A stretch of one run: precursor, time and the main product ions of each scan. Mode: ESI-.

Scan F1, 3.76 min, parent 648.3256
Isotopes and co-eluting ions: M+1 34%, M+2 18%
59.0641|44
61.9878|999
70.0428|52
73.9038|46
88.1200|60
105.0883|52
149.1752|59
214.1501|55
239.1522|70
258.8301|65
328.7496|62
392.0648|71

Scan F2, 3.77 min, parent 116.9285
99.9258|104
116.9286|999

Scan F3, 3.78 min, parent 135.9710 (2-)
80.9649|66
105.9603|14
109.9420|60
135.9711|999

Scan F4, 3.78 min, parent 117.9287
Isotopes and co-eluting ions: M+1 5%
93.0292|5
98.0346|5
100.9260|106
117.9288|999

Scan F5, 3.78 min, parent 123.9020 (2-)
65.1962|7
91.6315|11
91.6341|14
95.3402|6
97.9628|6
98.1341|5
105.7649|5
123.9021|999

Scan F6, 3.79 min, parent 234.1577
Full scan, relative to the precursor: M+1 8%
52.9215|8
125.0510|9
129.0317|10
141.9365|11
149.0610|11
157.1092|10
198.8862|10
234.1582|999

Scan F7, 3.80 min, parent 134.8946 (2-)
55.9656|16
63.0098|17
65.4012|18
68.8419|18
69.5515|22
77.9872|19
109.6930|19
115.5124|22
134.8947|999
142.2566|24

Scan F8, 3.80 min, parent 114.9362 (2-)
71.0135|46
97.9313|32
114.9366|999

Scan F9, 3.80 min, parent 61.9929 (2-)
61.9878|999

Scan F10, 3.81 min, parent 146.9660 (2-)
61.9879|999
146.9663|29

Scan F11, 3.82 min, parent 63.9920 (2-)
63.9921|999

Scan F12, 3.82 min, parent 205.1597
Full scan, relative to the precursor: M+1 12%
205.1599|999

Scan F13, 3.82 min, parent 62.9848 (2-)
62.9849|999
62.9921|332

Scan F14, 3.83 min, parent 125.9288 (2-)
50.8909|12
52.4261|12
57.9283|11
62.0798|15
64.1337|13
64.6792|13
70.5076|12
71.4995|13
73.5787|12
79.1743|12
80.9437|13
83.4303|12
90.6764|16
91.6324|16
94.8503|12
95.6084|16
101.9936|13
125.9289|999
137.6031|15
138.6577|14

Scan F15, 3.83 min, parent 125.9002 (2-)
51.6407|8
52.0585|6
56.3067|7
57.1089|7
57.9594|7
58.4018|6
58.5524|7
63.8965|8
79.8480|8
82.4762|8
83.9838|7
87.8797|7
91.2618|8
93.4360|9
94.0691|9
105.9937|8
106.1974|8
125.8999|999

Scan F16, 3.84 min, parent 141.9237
63.0879|33
99.9258|999
109.9340|604
110.9547|35
112.9747|36
141.9241|326

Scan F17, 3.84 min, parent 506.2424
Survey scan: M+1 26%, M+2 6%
61.9878|999
67.0518|35
154.8497|46
167.1212|44
217.0018|49
217.1991|38
270.2108|52
283.2914|51
330.7433|48
425.9680|51
440.0159|50
498.3302|48

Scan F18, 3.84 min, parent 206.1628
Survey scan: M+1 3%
206.1633|999

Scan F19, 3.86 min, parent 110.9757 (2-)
79.9571|86
80.9649|17
95.9522|26
110.9758|999

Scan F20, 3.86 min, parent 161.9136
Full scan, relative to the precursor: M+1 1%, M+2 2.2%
115.9208|999
161.9138|362

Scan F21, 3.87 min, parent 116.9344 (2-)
99.9258|999

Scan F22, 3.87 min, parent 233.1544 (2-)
51.3933|15
51.6723|17
52.4545|18
58.5922|18
59.8520|17
63.9946|18
65.7269|19
67.9751|19
68.2296|18
70.1888|19
70.3630|19
73.9818|18
79.0665|18
81.1765|19
107.7367|21
118.3047|20
119.8160|23
130.3644|20
134.4883|21
136.2513|19
152.7555|20
165.1082|20
183.2110|24
203.3384|23
208.1265|21
233.1547|999
243.6969|20

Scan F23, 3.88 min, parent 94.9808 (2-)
51.5898|7
51.9056|7
53.2947|7
59.3709|7
62.4175|7
63.4795|7
65.1246|7
67.0298|7
68.5126|7
69.4415|7
71.4553|7
79.9571|239
85.1022|10
88.7321|7
94.9808|999

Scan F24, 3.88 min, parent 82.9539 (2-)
50.0954|6
50.9585|7
51.4461|6
53.2864|6
55.6528|6
56.1110|6
66.9587|45
71.3332|8
76.6744|7
82.9539|999
90.4886|8
93.5732|8
94.8986|8
99.7513|7

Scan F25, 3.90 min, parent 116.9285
99.9258|96
116.9286|999

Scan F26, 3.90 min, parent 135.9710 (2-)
50.1444|6
80.9650|66
88.6627|5
105.9605|12
109.9421|53
135.9711|999

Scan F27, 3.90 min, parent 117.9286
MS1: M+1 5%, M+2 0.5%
100.9259|99
117.9288|999

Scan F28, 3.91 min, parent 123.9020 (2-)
84.8515|6
91.6316|5
91.6339|11
93.8687|5
123.9021|999

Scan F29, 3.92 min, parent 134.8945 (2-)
52.7404|8
53.1747|10
54.8520|8
71.2349|8
72.3732|9
85.1289|11
88.3236|8
90.1199|8
99.9258|10
122.0875|10
122.8304|9
127.3550|9
134.8948|999
141.8563|10
142.6064|11
148.8995|13

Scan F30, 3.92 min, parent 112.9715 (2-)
64.6612|11
66.3657|14
68.9954|109
71.9752|12
75.1402|11
77.0364|10
79.2242|10
81.9529|31
83.1243|12
91.6335|18
96.3229|10
97.9479|16
99.7852|11
109.8702|10
110.5116|12
112.9716|999
121.0143|12

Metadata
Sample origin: Mus musculus
Acquired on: Thermo Exactive Plus Orbitrap
Run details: treatment: medium control (no LPS, complete medium); method: HILIC, negative mode; genotype: wild type; material: bone marrow-derived macrophages; time: 9 h; chromatography: HILIC; XBridge BEH Amide (150 x 2.1mm, 2.5um)
Project: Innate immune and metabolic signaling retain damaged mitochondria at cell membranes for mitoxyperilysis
